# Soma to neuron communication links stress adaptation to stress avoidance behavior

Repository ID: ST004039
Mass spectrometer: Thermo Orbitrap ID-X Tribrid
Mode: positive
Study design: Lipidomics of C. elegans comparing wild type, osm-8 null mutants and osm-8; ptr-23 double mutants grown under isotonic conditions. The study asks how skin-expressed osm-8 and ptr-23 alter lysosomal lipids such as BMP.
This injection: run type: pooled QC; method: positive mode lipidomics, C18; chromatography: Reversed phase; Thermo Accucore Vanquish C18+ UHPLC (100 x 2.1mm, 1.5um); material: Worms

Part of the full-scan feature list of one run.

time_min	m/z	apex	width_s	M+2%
9.82	714.5069	1.3e6	9	11
9.82	754.5381	8.0e5	11	-
9.82	740.5202	3.6e5	9	-
9.82	350.2173	2.9e5	26	-
9.82	776.5912	2.5e5	9	-
9.82	399.3369	2.5e5	9	-
9.85	676.4910	1.1e6	9	10
9.85	390.2486	2.9e5	27	-
9.85	304.1754	2.1e5	41	-
9.85	446.2748	1.5e5	59	-
9.87	448.2905	2.3e5	23	-
9.87	832.5319	1.8e5	15	-
9.87	432.2955	1.7e5	24	-
9.90	854.5663	1.7e6	14	15
9.90	890.6378	9.8e5	14	21
9.90	814.5357	7.1e5	9	-
9.90	850.6063	5.7e5	9	-
9.90	837.6114	2.5e5	9	-
9.90	553.8949	1.8e5	9	-
9.90	879.6592	1.6e5	8	-
9.90	374.2537	1.6e5	26	-
9.92	698.4990	7.0e5	8	-
9.92	739.5271	2.8e5	6	-
9.92	742.5386	2.3e5	12	-
9.92	832.5437	2.2e5	11	-
9.92	322.1860	2.0e5	62	-
9.92	388.2693	1.9e5	24	-
9.92	832.6375	1.9e5	8	-
9.95	726.5301	4.4e5	9	-
9.95	392.2644	1.8e5	32	-
9.97	436.3421	4.2e5	26	-
9.97	790.5379	3.4e5	9	-
9.97	364.2330	3.3e5	21	-
9.97	360.2380	2.4e5	29	-
9.97	408.2591	2.3e5	23	-
9.97	334.2224	2.2e5	26	-
9.97	316.2118	2.1e5	88	-
9.97	413.2661	2.0e5	20	-
9.97	418.2799	1.9e5	27	-
9.97	464.2853	1.8e5	32	-
